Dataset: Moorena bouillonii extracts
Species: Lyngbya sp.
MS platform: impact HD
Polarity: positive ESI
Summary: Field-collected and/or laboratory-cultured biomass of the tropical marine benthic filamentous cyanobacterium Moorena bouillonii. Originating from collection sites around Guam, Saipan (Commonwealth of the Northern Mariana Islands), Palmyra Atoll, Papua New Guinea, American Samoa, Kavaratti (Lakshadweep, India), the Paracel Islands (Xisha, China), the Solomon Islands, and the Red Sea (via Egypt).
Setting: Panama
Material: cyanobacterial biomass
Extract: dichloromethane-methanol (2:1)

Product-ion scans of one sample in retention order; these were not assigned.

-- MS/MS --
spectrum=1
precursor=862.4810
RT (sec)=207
Product m/z;Int.
116.0425;30
128.0808;43
156.0789;219
182.0975;75
200.0552;81
213.1419;98
243.1541;43
264.1085;49
270.1937;51
377.1459;108
378.1525;40
397.3011;157
398.3029;74
462.2018;406
463.2039;228
464.2029;74
482.3542;45
589.3036;90
590.3047;89
591.3008;31
593.2759;53
708.3406;74
840.4957;33
841.5049;36
858.5060;57
859.5134;188
860.5125;112
862.4809;999

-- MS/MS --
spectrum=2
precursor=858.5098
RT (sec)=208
Product m/z;Int.
116.0426;61
128.0814;129
156.0794;558
157.0830;73
182.0964;161
200.0554;224
213.1423;314
243.1550;146
264.1095;94
270.1942;98
377.1452;241
378.1475;82
397.2997;385
398.3036;132
462.2008;999
463.2041;282
464.2025;79
482.3547;101
589.3049;370
590.3071;110
593.2761;52
613.3146;44
616.3436;63
708.3456;48
840.5005;101
841.5058;82
855.4811;56
858.5102;426

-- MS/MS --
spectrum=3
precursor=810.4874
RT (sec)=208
Product m/z;Int.
100.0827;116
116.0433;246
128.0816;148
137.1080;58
156.0790;448
182.0434;73
182.0969;102
213.1416;242
214.1456;51
243.1543;244
270.1931;392
271.1964;51
301.1269;67
329.1214;308
330.1248;89
397.2988;999
398.3028;294
399.3051;59
414.1795;742
415.1823;188
465.2537;65
482.3586;87
483.2662;76
541.2827;456
542.2855;150
568.3180;82
695.4214;64
810.4886;228

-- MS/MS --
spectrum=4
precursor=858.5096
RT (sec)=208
Product m/z;Int.
100.0831;50
116.0429;68
128.0816;161
156.0788;635
157.0827;75
182.0971;110
200.0551;170
213.1417;315
243.1542;136
264.1093;55
270.1938;84
377.1460;257
397.2989;484
398.3015;131
462.2007;999
463.2028;282
464.1985;69
482.3548;88
531.2889;51
589.3036;276
590.3083;138
613.3152;80
708.3429;51
840.4927;106
841.4974;67
855.4847;62
856.4866;52
858.5077;473

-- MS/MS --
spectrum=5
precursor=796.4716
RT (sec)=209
Product m/z;Int.
116.0429;265
137.1072;44
182.0437;74
270.1930;459
271.1962;65
301.1254;81
318.1762;30
329.1212;425
330.1266;78
383.2816;37
414.1786;999
415.1814;248
416.1797;76
465.2513;42
467.2656;65
468.3406;54
483.2636;65
495.2660;93
496.2711;31
527.2657;162
528.2702;63
550.3084;35
566.3081;67
567.3026;33
568.3163;63
569.3268;30
794.4566;81
796.4681;113

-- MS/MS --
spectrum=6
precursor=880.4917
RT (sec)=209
Product m/z;Int.
100.0833;8
156.0794;10
397.2989;8
438.2328;7
468.2460;7
600.3163;11
611.2856;20
612.2927;7
613.2989;11
726.3513;66
727.3427;22
737.4628;10
818.4678;9
876.4677;19
877.4724;64
878.4788;47
880.4901;999

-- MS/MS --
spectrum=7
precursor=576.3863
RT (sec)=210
Product m/z;Int.
252.1802;13
306.1925;66
307.1973;17
348.2071;18
349.2078;7
400.2750;29
401.2768;7
416.3074;33
428.2720;321
429.2760;87
430.2734;15
460.2979;155
461.3036;44
462.3015;7
478.3178;10
544.3602;250
545.3629;93
546.3618;17
576.3861;999

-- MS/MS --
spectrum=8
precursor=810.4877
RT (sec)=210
Product m/z;Int.
100.0822;44
116.0436;186
128.0807;102
137.1053;48
156.0793;377
182.0436;64
182.0963;59
213.1428;153
243.1564;131
270.1931;362
271.1973;62
301.1252;48
329.1229;267
397.2992;999
398.3023;231
414.1785;695
415.1833;165
482.3523;84
483.2659;93
541.2812;385
542.2856;139
543.2833;46
550.3021;41
568.3153;85
569.3185;50
695.4251;67
792.4740;38
810.4872;182

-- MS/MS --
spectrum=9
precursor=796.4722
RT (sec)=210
Product m/z;Int.
116.0434;234
182.0435;72
199.1252;38
270.1931;508
271.1959;75
301.1253;112
318.1797;34
329.1221;417
330.1237;84
383.2842;48
414.1790;999
415.1792;246
416.1777;73
465.2543;63
467.2711;45
468.3433;51
483.2673;47
484.2698;37
495.2647;119
496.2680;32
527.2637;135
528.2662;64
566.3004;49
568.3184;71
569.3217;35
679.3893;32
794.4536;92
796.4713;132

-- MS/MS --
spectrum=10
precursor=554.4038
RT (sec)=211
Product m/z;Int.
122.0323;44
133.0762;82
151.0885;51
160.0893;83
161.0730;352
161.1100;72
178.1021;999
179.0865;210
196.1136;376
196.1513;75
210.1311;186
277.1685;61
294.1938;336
295.1978;80
356.2495;166
357.2567;72
374.2592;221
375.2637;54
388.2755;60
406.2871;100
472.3384;340
473.3398;130
490.3484;86
504.3666;460
505.3667;168
522.3747;265
523.3818;102
551.3489;47

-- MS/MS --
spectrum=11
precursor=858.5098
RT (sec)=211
Product m/z;Int.
100.0833;106
116.0437;142
128.0811;217
156.0785;726
157.0826;96
182.0436;121
182.0972;138
200.0548;130
213.1419;347
243.1551;218
270.1936;231
345.1544;134
373.1495;218
374.1534;113
377.1470;143
397.2996;896
398.3015;345
414.2144;197
458.2072;88
462.2010;999
463.2035;281
482.3562;98
589.3036;330
590.3098;118
613.3105;81
840.4983;87
855.4917;96
858.5073;410

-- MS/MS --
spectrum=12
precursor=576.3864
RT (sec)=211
Product m/z;Int.
252.1812;12
306.1925;70
307.1957;13
348.2043;33
400.2763;27
401.2815;11
416.3088;26
417.3087;9
428.2718;362
429.2742;108
430.2799;16
460.2990;168
461.3021;52
462.3046;8
478.3091;11
544.3590;260
545.3631;99
546.3657;14
576.3860;999

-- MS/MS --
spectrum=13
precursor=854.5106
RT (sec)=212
Product m/z;Int.
100.0829;102
116.0432;129
128.0811;214
156.0790;684
164.0849;65
182.0428;138
182.0976;101
213.1422;238
243.1543;303
244.1546;117
270.1927;293
301.1785;87
345.1537;173
359.1699;114
373.1500;388
374.1531;105
397.2988;999
398.3010;250
414.2139;338
415.2175;85
458.2068;244
462.2011;212
527.2928;80
585.3073;93
589.3076;75
612.3057;72
810.5210;123
854.5100;161

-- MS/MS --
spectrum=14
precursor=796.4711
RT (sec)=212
Product m/z;Int.
116.0429;281
137.1087;58
182.0440;92
270.1927;452
271.1953;83
301.1259;116
318.1843;44
329.1235;383
330.1237;106
383.2826;54
414.1783;999
415.1803;346
416.1817;77
465.2521;49
467.2690;64
468.3364;40
483.2633;85
495.2627;107
496.2685;52
527.2650;207
528.2668;70
566.3057;91
567.3060;50
568.3151;69
580.3193;58
681.4006;46
794.4523;155
796.4684;111

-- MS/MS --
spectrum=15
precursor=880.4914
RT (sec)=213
Product m/z;Int.
487.2655;27
576.3915;22
607.2908;24
611.2865;37
722.3633;17
723.3613;20
726.3519;93
727.3592;67
818.4905;18
876.4993;114
877.5015;255
878.4915;156
880.4936;999

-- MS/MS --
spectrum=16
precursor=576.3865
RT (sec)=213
Product m/z;Int.
252.1854;12
306.1921;66
307.1957;12
334.1942;9
348.2052;28
400.2775;27
416.3053;26
417.3074;15
428.2708;369
429.2758;105
430.2769;16
460.2986;155
461.3015;44
478.3085;10
544.3586;224
545.3638;101
546.3671;25
576.3859;999

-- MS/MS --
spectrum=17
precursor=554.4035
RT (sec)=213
Product m/z;Int.
95.0554;53
122.0338;53
133.0759;122
151.0899;52
160.0900;59
161.0734;307
162.0785;50
178.1020;999
179.0866;233
196.1140;345
196.1514;62
210.1302;176
228.1437;49
277.1679;51
294.1930;319
295.1967;69
356.2505;182
374.2612;135
375.2658;45
388.2797;49
406.2865;86
472.3365;269
473.3437;72
490.3495;59
504.3638;336
505.3659;114
522.3748;261
523.3818;76

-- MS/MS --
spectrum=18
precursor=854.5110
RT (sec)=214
Product m/z;Int.
100.0828;88
116.0430;158
128.0809;186
156.0792;639
182.0433;155
182.0971;71
213.1433;222
243.1541;215
244.1550;104
270.1932;327
301.1810;92
345.1537;187
346.1559;72
359.1692;67
373.1498;330
374.1539;86
397.2985;999
398.3031;235
414.2149;338
415.2196;85
444.1893;98
458.2050;167
459.2028;71
462.2018;79
527.2921;99
585.3099;76
612.3047;87
810.5177;97

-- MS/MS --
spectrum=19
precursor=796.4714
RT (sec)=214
Product m/z;Int.
116.0431;356
137.1060;43
182.0446;100
270.1935;508
271.1953;112
301.1255;80
318.1759;46
329.1200;412
330.1261;91
414.1778;999
415.1814;286
416.1748;39
453.2487;39
465.2496;93
468.3367;52
481.2476;68
483.2651;53
495.2620;72
496.2607;37
527.2657;226
529.2688;40
566.3061;100
567.3066;52
568.3199;56
610.3311;38
681.4075;43
794.4543;199
796.4626;128

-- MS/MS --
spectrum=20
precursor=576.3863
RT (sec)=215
Product m/z;Int.
252.1816;13
258.1692;10
306.1929;65
307.1954;16
348.2043;34
400.2766;35
401.2789;9
416.3059;20
428.2707;369
429.2741;99
430.2760;18
460.2987;168
461.3034;59
462.2122;8
462.3017;9
478.3098;14
544.3580;269
545.3629;95
546.3618;13
576.3861;999

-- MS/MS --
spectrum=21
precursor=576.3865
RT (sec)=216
Product m/z;Int.
251.1454;8
252.1816;14
258.1696;9
306.1932;74
307.1945;11
348.2056;22
400.2785;25
401.2789;10
416.3083;32
417.3125;11
428.2707;354
429.2755;110
430.2768;21
460.2993;178
461.3039;45
462.2121;11
462.3020;8
478.3121;9
544.3584;261
545.3607;81
546.3662;15
576.3862;999

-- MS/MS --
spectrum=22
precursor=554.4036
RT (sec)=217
Product m/z;Int.
121.0741;59
122.0337;72
133.0753;78
135.0574;49
135.0923;66
150.1064;63
161.0735;347
161.1088;55
178.1018;999
179.0863;218
196.1153;274
196.1509;102
210.1284;147
294.1937;416
295.1936;75
326.2196;63
356.2482;197
374.2607;193
375.2620;89
472.3388;241
473.3401;129
490.3492;56
504.3643;350
505.3681;86
522.3755;168
523.3796;97
551.3129;98
551.3501;68

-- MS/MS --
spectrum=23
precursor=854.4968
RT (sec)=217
Product m/z;Int.
100.0825;165
116.0433;88
128.0815;322
156.0794;999
157.0819;123
182.0451;122
182.0962;196
213.1421;380
243.1566;252
244.1557;77
270.1938;207
359.1359;148
373.1520;200
375.1344;83
397.2987;770
398.3049;138
414.2138;227
439.3145;105
444.1902;207
458.2041;153
527.2556;205
585.3094;79
612.3092;545
613.3131;237
614.3113;83
739.4125;199
740.4112;84
810.5220;102

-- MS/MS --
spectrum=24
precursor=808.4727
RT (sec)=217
Product m/z;Int.
100.0836;67
116.0418;32
128.0811;149
156.0785;222
157.0828;26
168.0775;45
171.1269;188
199.1261;999
200.1288;132
304.0929;22
314.2057;27
318.1805;50
329.1287;28
341.1385;28
375.1401;35
467.2730;106
468.2687;34
495.2628;330
496.2711;106
566.2999;102
610.3396;41
611.3383;28
693.4049;117
694.4120;26
804.4385;34
805.4415;115
806.4410;46
808.4747;305

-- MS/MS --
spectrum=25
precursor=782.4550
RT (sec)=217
Product m/z;Int.
171.1311;116
199.1246;133
242.1024;48
288.1783;60
318.1748;113
389.1420;71
390.1479;42
467.2701;457
468.2653;171
495.2653;955
496.2676;299
497.2715;87
580.3194;455
581.3278;153
582.3283;53
584.3146;233
585.3207;100
669.3672;213
670.3693;151
671.3688;55
693.4125;122
782.4581;999

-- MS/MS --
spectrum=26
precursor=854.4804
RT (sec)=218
Product m/z;Int.
100.0823;168
121.0374;93
128.0810;440
156.0791;999
157.0810;117
182.0980;228
201.1040;82
213.1422;416
243.1553;271
244.1550;85
270.1933;165
355.1569;104
359.1331;104
373.1486;90
397.2985;453
398.3022;123
439.3092;146
444.1896;189
458.2056;119
499.2614;113
527.2549;297
585.3071;91
612.3123;682
613.3118;196
614.3177;100
739.4140;173
740.4163;140
854.4788;558

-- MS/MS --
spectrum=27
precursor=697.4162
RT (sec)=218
Product m/z;Int.
121.0745;16
209.0522;18
225.0904;54
226.1021;14
243.0665;17
311.2426;32
312.2542;23
325.2641;17
429.1650;14
495.2894;420
496.2940;139
497.2924;22
509.3090;17
510.3166;15
695.4008;16
697.4160;999

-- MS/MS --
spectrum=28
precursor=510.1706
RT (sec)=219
Product m/z;Int.
318.2346;25
340.2220;27
354.2116;159
355.2165;36
356.2115;52
357.2083;22
376.1946;144
377.1956;39
378.1886;64
379.1907;24
390.1886;160
391.1904;48
392.1867;81
400.2375;66
412.1700;31
436.2177;999
437.2194;229
438.2134;267
439.2172;72
472.1942;589
473.1981;112
474.1919;282
475.1977;84
476.1910;46
507.2853;37
507.3219;41
508.2977;43

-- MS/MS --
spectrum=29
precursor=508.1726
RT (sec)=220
Product m/z;Int.
144.0762;32
145.0826;20
318.2305;72
340.2155;31
354.2111;272
355.2160;59
356.2074;71
376.1932;175
377.1994;38
378.1890;46
390.1894;285
391.1932;134
392.1861;240
400.2382;97
412.1731;28
426.1695;21
436.2164;999
437.2223;253
438.2141;206
439.2162;30
472.1415;20
472.1946;477
473.1979;181
474.1923;313
475.2004;34

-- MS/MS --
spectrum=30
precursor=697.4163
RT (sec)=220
Product m/z;Int.
127.0138;25
225.0891;41
237.2049;31
311.2437;38
311.2824;22
312.2505;30
495.2892;451
496.2939;130
509.3000;52
697.4153;999

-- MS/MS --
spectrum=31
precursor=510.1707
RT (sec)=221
Product m/z;Int.
102.0627;21
318.2315;123
319.2336;29
354.2115;438
355.2128;138
356.2063;166
357.2123;34
376.1945;87
378.1886;24
390.1888;999
391.1906;170
392.1865;575
393.1899;133
394.1823;77
400.2370;90
426.1641;42
428.1653;70
430.2667;42
436.2178;503
437.2199;117
438.2146;166
439.2188;45
472.1939;391
473.1982;77
474.1934;212
475.1976;58
476.1946;43
507.2894;34

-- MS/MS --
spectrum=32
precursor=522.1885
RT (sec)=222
Product m/z;Int.
332.2484;245
333.2535;38
368.2266;182
369.2303;42
370.2250;50
404.2049;999
405.2083;186
406.2022;519
407.2069;70
408.2026;39
414.2533;105
415.2577;22
440.1857;38
442.1820;33
450.2318;46
486.2107;210
487.2129;43
488.2079;128

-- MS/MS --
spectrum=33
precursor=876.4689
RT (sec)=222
Product m/z;Int.
128.0815;21
156.0793;17
182.0983;17
243.1556;12
256.0845;12
313.1441;12
341.1442;16
342.1447;13
486.2193;20
527.2899;21
607.2925;32
697.4272;15
722.3210;16
723.3486;13
761.4023;41
817.4716;18
818.4591;17
873.5140;13
874.5091;14
876.4650;999

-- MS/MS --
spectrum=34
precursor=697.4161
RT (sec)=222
Product m/z;Int.
225.0947;45
311.2429;38
312.2499;31
404.1997;33
406.2015;40
429.1679;40
486.2061;26
495.2928;346
496.2975;161
509.3026;71
697.4153;999

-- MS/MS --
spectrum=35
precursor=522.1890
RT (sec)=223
Product m/z;Int.
332.2487;277
333.2537;48
368.2271;225
369.2297;53
370.2252;66
404.2047;999
405.2072;240
406.2025;540
407.2044;87
408.2018;36
414.2550;109
415.2578;26
440.1825;41
442.1795;29
450.2329;38
486.2104;190
487.2134;49
488.2082;108

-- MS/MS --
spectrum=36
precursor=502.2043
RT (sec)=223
Product m/z;Int.
102.0624;79
144.0777;72
162.0903;226
332.2481;124
360.2441;53
368.2267;254
369.2301;58
370.2252;79
396.2234;90
404.2047;999
405.2083;245
406.2023;646
407.2059;145
408.2001;100
432.2006;453
433.2045;112
434.1980;261
435.2006;60
436.1963;43
440.1824;265
441.1858;48
442.1799;250
443.1848;56
444.1778;79
464.2304;37
468.1772;115
470.1769;69
500.2050;47

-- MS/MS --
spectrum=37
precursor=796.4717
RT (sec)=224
Product m/z;Int.
100.0846;111
121.0380;63
128.0808;347
156.0795;999
157.0834;123
182.0978;284
213.1417;286
217.1365;98
264.1077;75
270.0977;71
355.1553;161
389.1483;116
404.1534;62
467.2658;252
486.2143;69
495.2643;492
496.2730;122
497.2624;76
531.2637;70
580.3185;240
581.3229;103
584.3105;175
641.3727;62
669.3702;140
707.4194;75
711.4203;130
712.4215;130
796.4728;761

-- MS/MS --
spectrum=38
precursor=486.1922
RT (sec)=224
Product m/z;Int.
102.0625;63
144.0795;68
162.0904;130
332.2493;97
334.2635;444
335.2668;125
354.2096;424
356.2081;133
368.2262;660
369.2284;132
370.2275;257
390.1874;999
391.1885;172
392.1845;611
393.1923;106
394.1840;53
404.2055;218
405.2057;78
406.2017;145
416.2721;196
418.1826;253
419.1850;101
420.1820;185
426.1674;217
427.1718;63
428.1627;216
454.1610;69
456.1571;136

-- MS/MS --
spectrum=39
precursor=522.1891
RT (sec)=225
Product m/z;Int.
332.2487;271
333.2523;54
368.2273;235
369.2300;57
370.2252;62
404.2052;999
405.2082;242
406.2023;544
407.2059;85
408.2018;42
414.2546;103
415.2585;23
440.1836;41
442.1800;33
450.2319;31
486.2106;191
487.2143;47
488.2084;112

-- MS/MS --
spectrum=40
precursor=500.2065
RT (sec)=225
Product m/z;Int.
102.0623;67
144.0781;42
162.0903;164
332.2485;142
333.2523;35
360.2454;59
368.2268;243
369.2297;47
370.2248;55
396.2246;79
398.2197;28
404.2054;999
405.2086;222
406.2031;546
407.2063;86
408.1991;46
432.2014;404
433.2046;97
434.1987;216
435.2021;28
440.1829;236
441.1873;59
442.1803;229
443.1836;29
444.1779;30
468.1791;92
470.1766;90
500.2086;35

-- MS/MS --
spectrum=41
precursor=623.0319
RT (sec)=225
Product m/z;Int.
289.9318;50
331.9441;103
351.9508;69
353.9485;41
393.9640;193
413.9702;121
415.9663;114
455.9832;155
457.9803;46
475.9899;196
477.9854;314
478.9859;38
540.0039;849
541.0052;99
558.0149;289
623.0313;999

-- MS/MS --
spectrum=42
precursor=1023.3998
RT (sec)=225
Product m/z;Int.
332.2500;28
404.2049;249
405.2109;49
406.2043;112
407.2055;38
408.2030;22
414.2549;74
415.2584;22
440.1846;34
442.1798;39
450.2319;54
486.2112;999
487.2144;197
488.2084;591
489.2115;123
490.2065;75
522.1893;425
523.1903;110
524.1865;385
525.1885;91
526.1845;105

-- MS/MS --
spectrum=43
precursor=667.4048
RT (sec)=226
Product m/z;Int.
109.0740;11
201.0599;7
229.1298;6
237.2017;11
257.1655;6
311.2458;29
312.2498;9
404.2043;6
413.1733;78
414.1752;12
441.2036;25
442.2140;8
467.2570;17
473.3074;11
486.2118;7
495.2907;132
496.2899;26
497.2866;10
622.0265;8
664.4671;6
665.3602;19
667.4033;999

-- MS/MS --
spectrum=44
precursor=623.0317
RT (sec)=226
Product m/z;Int.
287.9361;42
289.9304;58
291.9263;37
331.9436;105
351.9508;78
353.9463;49
373.9553;40
393.9637;222
395.9603;38
413.9714;143
415.9662;122
455.9832;173
457.9788;60
475.9892;203
477.9857;334
540.0041;894
541.0084;102
558.0150;305
623.0320;999

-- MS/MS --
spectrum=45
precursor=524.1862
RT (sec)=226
Product m/z;Int.
332.2481;300
333.2509;62
368.2265;241
369.2310;44
370.2246;75
404.2048;999
405.2081;231
406.2024;602
407.2062;151
408.2012;91
414.2549;102
415.2597;26
440.1823;40
442.1799;35
450.2342;44
486.2110;195
487.2126;44
488.2079;121
489.2093;32

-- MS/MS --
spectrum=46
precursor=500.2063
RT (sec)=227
Product m/z;Int.
102.0623;70
144.0774;42
162.0900;187
332.2485;128
333.2523;33
360.2466;59
368.2275;237
369.2306;61
370.2256;56
390.1888;33
396.2222;97
404.2049;999
405.2086;240
406.2031;510
407.2054;107
408.2015;43
432.2014;445
433.2038;102
434.1984;220
435.2034;35
440.1830;248
441.1875;68
442.1805;236
443.1859;29
444.1750;36
468.1799;95
470.1771;95
500.2060;47

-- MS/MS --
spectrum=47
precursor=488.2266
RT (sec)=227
Product m/z;Int.
334.2643;999
335.2680;223
336.2706;21
370.2424;392
371.2467;88
372.2404;104
390.1886;22
406.2206;28
416.2708;327
417.2744;68
452.2485;69

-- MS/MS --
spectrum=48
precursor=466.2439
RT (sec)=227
Product m/z;Int.
102.0625;60
144.0779;49
162.0903;175
320.2484;21
334.2641;999
335.2675;249
336.2688;22
356.2245;23
362.2606;425
363.2636;100
370.2423;977
371.2458;261
372.2401;292
373.2437;40
398.2385;396
399.2411;93
400.2361;112
406.2202;244
407.2246;64
408.2180;166
409.2214;22
430.2663;37
434.2164;105
435.2197;27
436.2132;71
466.2427;47

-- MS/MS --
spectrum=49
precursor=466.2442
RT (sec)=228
Product m/z;Int.
102.0622;69
130.0608;23
144.0779;44
162.0903;159
334.2644;736
335.2676;165
356.2253;24
362.2605;298
363.2636;66
370.2425;999
371.2460;238
372.2403;282
373.2438;47
398.2386;393
399.2426;101
400.2368;123
406.2209;202
407.2238;54
408.2179;136
430.2653;32
434.2165;86
436.2140;61
466.2446;37

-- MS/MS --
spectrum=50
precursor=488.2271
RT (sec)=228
Product m/z;Int.
334.2642;991
335.2676;217
336.2715;25
370.2425;999
371.2460;240
372.2404;283
373.2433;43
406.2199;38
408.2170;26
416.2706;327
417.2744;73
452.2482;166
453.2527;45
454.2458;55

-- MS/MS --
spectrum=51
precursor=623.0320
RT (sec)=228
Product m/z;Int.
289.9312;52
331.9434;83
333.9399;36
351.9506;66
353.9471;35
393.9633;175
413.9707;104
415.9656;113
455.9816;144
457.9795;50
475.9892;160
477.9853;300
540.0042;803
541.0070;75
558.0151;264
623.0320;999
